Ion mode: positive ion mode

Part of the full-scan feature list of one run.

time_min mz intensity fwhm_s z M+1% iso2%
4.32 667.084 1.3e3 4 1 30 46
4.32 288.056 9.6e2 3 1 22 -
4.32 381.033 6.0e2 4 1 18 45
4.32 1275.252 3.9e2 2 - - -
4.32 953.135 3.7e2 3 1 61 64
4.32 664.078 3.2e2 3 - - -
4.32 665.084 3.2e2 3 1 35 -
4.33 746.319 2.3e2 3 1 43 14
4.34 514.253 2.5e3 4 1 34 8
4.38 595.167 1.8e3 3 1 35 10
4.41 383.143 1.2e3 3 - - -
4.41 384.142 5.8e2 3 1 20 -
4.46 160.076 2.8e2 3 1 12 -
4.46 535.003 2.3e2 3 1 26 58
4.53 347.168 4.8e2 3 - - -
4.53 363.144 2.6e2 3 - - -
4.54 580.173 7.9e3 4 1 39 8
4.54 433.093 6.3e3 2 - - -
4.54 434.118 3.5e3 4 - - -
4.54 1213.267 9.3e2 4 1 62 59
4.54 579.875 8.4e2 2 - - -
4.54 1067.208 6.5e2 4 1 53 57
4.54 725.234 6.5e2 3 1 37 11
4.54 433.721 5.6e2 2 - - -
4.54 434.614 4.4e2 3 - - -
4.54 580.900 4.2e2 2 - - -
4.54 921.149 3.7e2 5 1 39 52
4.54 918.141 3.0e2 4 1 48 21
4.55 579.141 1.0e4 2 - - -
4.55 1791.441 1.2e3 3 1 92 90
4.55 287.055 6.1e2 3 - - -
4.55 579.748 5.5e2 3 - - -
4.55 1179.329 5.2e2 3 1 65 26
4.55 580.715 4.1e2 3 - - -
4.55 433.612 3.7e2 3 - - -
4.55 601.160 3.6e2 4 - - -
4.55 581.393 3.0e2 2 - - -
4.55 617.134 2.7e2 4 1 33 -
4.56 1211.263 2.3e2 4 1 66 -
4.57 676.124 7.3e2 6 1 31 46
4.57 681.104 2.8e2 6 - - -
4.57 571.088 2.7e2 6 - - -
4.57 530.062 7.2e2 6 1 29 53
4.57 571.094 2.7e2 7 - - -
4.59 468.252 5.5e2 4 1 36 -
4.62 609.179 7.8e3 4 - - -
4.62 463.119 3.6e3 3 1 33 14
4.62 610.190 3.1e3 3 1 30 6
4.62 560.075 4.6e2 3 1 29 48
4.62 706.133 2.9e2 3 - - -
4.65 438.232 3.6e3 3 - - -
4.65 439.243 1.4e3 4 1 18 -
4.66 292.202 2.2e2 3 1 20 -
4.68 558.284 8.5e2 3 1 35 10
4.68 498.258 2.9e3 3 1 36 -
4.70 347.003 3.4e2 4 1 25 60
4.71 528.272 1.5e3 4 1 35 -
4.73 188.111 2.4e2 3 1 13 -
4.74 355.119 4.0e2 3 1 27 -
4.74 563.075 2.6e2 3 1 28 47
4.75 468.248 2.7e3 4 1 36 8
4.82 903.157 3.0e2 3 1 44 51
4.83 737.091 2.5e3 3 1 34 48
4.83 207.053 1.9e3 2 - - -
4.83 1077.176 9.2e2 3 - - -
4.83 394.043 7.2e2 4 - - -
4.83 340.078 6.5e2 4 - - -
4.83 438.034 4.7e2 4 1 24 49
4.83 1079.176 4.7e2 3 1 56 -
4.83 735.092 3.9e2 3 1 47 -
4.83 341.086 3.1e2 3 - - -
4.83 319.028 3.1e2 3 1 17 -
4.83 396.041 3.0e2 4 - - -
4.83 363.068 2.6e2 3 - - -
4.83 647.131 2.6e2 2 - - -
4.83 1075.177 2.4e2 3 1 67 -
4.83 395.038 2.4e2 3 - - -
4.84 208.070 7.1e2 4 1 20 -
4.84 225.075 6.4e2 3 - - -
4.84 353.017 4.2e2 4 - - -
4.84 175.039 2.9e2 4 - - -
4.84 339.072 2.4e2 3 - - -
4.85 498.250 5.7e3 3 - - -
4.85 500.268 6.4e2 3 - - -
4.85 231.977 3.1e2 8 1 11 49
4.85 322.213 2.6e2 3 1 21 -
4.86 177.055 2.4e2 3 - - -
4.87 365.172 2.6e2 3 - - -
4.90 397.007 9.6e2 4 1 23 55
4.90 182.187 9.0e2 3 - - -
4.91 737.092 1.0e3 3 1 36 46
4.93 574.038 7.7e2 4 1 26 57
4.94 350.115 1.2e3 3 1 24 10
4.94 178.032 1.1e3 4 - - -
4.94 114.035 8.4e2 3 1 13 -
4.94 160.043 3.9e2 3 - - -
4.94 205.992 3.6e2 3 2 18 -
4.94 206.992 2.2e2 3 - - -
4.95 279.960 4.4e2 3 1 10 52
4.99 1060.425 1.0e3 3 1 57 21
4.99 736.315 4.1e2 3 1 40 14
4.99 449.111 2.4e2 3 - - -
5.00 573.274 3.5e2 4 1 37 9
5.06 479.121 5.7e2 3 1 22 -
5.06 317.066 3.6e2 4 1 23 -
5.07 474.042 2.9e2 3 - - -
5.23 747.332 4.5e2 4 1 44 -
5.37 575.181 3.0e2 4 1 34 -
5.39 898.370 4.2e2 5 1 55 19
5.52 722.297 4.6e3 3 1 42 12
5.52 530.252 1.0e3 4 1 35 -
5.52 720.285 3.9e2 4 1 59 -
5.52 389.605 2.5e2 4 2 43 -
5.52 193.051 2.3e2 6 1 15 -
5.53 457.209 2.3e2 3 1 23 -
5.53 193.049 2.3e2 6 - - -
5.55 692.290 3.5e2 4 1 39 16
5.64 202.123 9.3e2 3 - - -
5.64 601.272 2.2e2 5 1 41 -
5.67 603.285 9.9e2 4 1 38 11
5.67 777.344 2.6e2 4 1 43 -
5.67 649.291 3.3e2 3 1 43 16
5.68 665.290 4.9e2 3 1 43 11
5.70 369.118 4.4e2 3 - - -
5.82 192.051 3.0e2 3 - - -
5.87 758.300 7.7e2 6 1 41 16
5.87 774.275 4.5e2 5 1 45 22
5.88 544.264 4.1e3 5 1 41 9
5.88 1471.626 1.8e3 3 1 80 38
5.88 764.270 1.4e3 4 2 84 -
5.88 396.611 1.1e3 6 2 53 -
5.88 193.048 8.5e2 5 1 17 -
5.88 768.307 6.0e2 5 1 44 -
5.88 397.611 6.0e2 5 2 46 -
5.88 1527.550 4.5e2 3 1 79 75
5.88 737.999 4.3e2 4 - - -
5.88 763.268 4.1e2 5 2 66 -
5.88 207.066 4.0e2 5 - - -
5.88 739.030 3.7e2 3 - - -
5.88 1493.609 3.2e2 4 1 85 48
5.88 1131.922 3.2e2 3 2 118 -
5.89 736.269 1.6e4 2 - - -
5.89 737.293 1.5e4 2 1 44 -
5.89 734.298 2.3e3 5 1 62 -
5.89 739.325 1.8e3 4 1 20 -
5.89 530.252 1.4e3 5 1 34 8
5.89 736.959 6.7e2 3 - - -
5.89 738.798 3.8e2 2 - - -
5.89 368.652 3.5e2 5 2 47 -
5.89 739.560 2.8e2 3 - - -
5.89 732.282 2.4e2 4 1 59 -
5.89 752.308 2.9e2 4 1 40 -
5.89 784.300 2.3e2 7 1 46 23
5.90 750.292 6.3e2 5 1 58 -
5.90 749.268 3.0e2 4 2 72 -
5.91 706.301 5.0e3 4 1 42 13
5.91 676.293 2.9e2 3 1 48 14
5.91 704.287 2.6e2 4 1 59 -
5.92 676.289 3.2e2 6 1 43 13
5.92 514.257 2.8e2 4 1 34 -
5.93 635.277 3.0e2 4 1 37 -
5.97 325.108 2.9e2 3 1 21 -
5.97 355.119 2.6e2 3 1 21 -
6.23 750.331 1.7e3 4 1 41 15
6.24 660.298 2.4e2 4 - - -
6.26 543.209 2.7e2 7 - - -
6.27 720.320 6.5e2 4 1 44 15
6.32 397.045 3.3e2 3 1 19 41
6.33 690.307 2.7e3 3 1 43 12
6.33 514.258 3.7e2 3 1 33 -
6.33 631.281 6.9e2 4 1 45 16
6.35 693.284 4.3e2 4 1 35 13
6.40 545.227 4.5e2 3 1 31 -
6.63 663.272 3.2e2 4 - - -
6.76 674.313 1.1e3 4 1 42 12
6.77 115.965 3.9e2 463 - - -
6.84 633.262 2.3e2 3 1 48 -
6.89 273.073 1.0e3 4 - - -
6.89 274.080 2.3e2 4 - - -
7.08 201.048 4.8e2 4 1 17 6
7.10 163.039 3.8e2 4 1 14 -
7.48 220.169 4.0e2 4 - - -
7.48 277.239 2.4e2 5 - - -
7.53 220.082 4.3e2 5 1 15 10
7.58 846.340 2.2e2 8 - - -
8.20 477.229 1.9e3 12 1 37 43
8.30 234.095 1.0e3 11 1 19 15
8.59 220.169 2.5e2 11 - - -
9.09 481.668 5.6e2 23 2 57 -
9.28 288.288 5.6e2 23 1 25 -
9.72 621.274 4.6e2 28 - - -
9.72 622.281 3.8e2 28 - - -
9.72 464.673 2.4e2 28 - - -
10.05 253.216 2.3e2 24 1 23 -
10.38 476.278 3.1e2 28 - - -
10.44 518.325 8.2e2 22 1 34 10
10.95 457.179 2.7e2 33 1 18 -
10.98 456.677 5.2e2 33 - - -
11.17 100.508 5.1e2 539 - - -
11.17 478.295 2.3e2 34 1 31 8
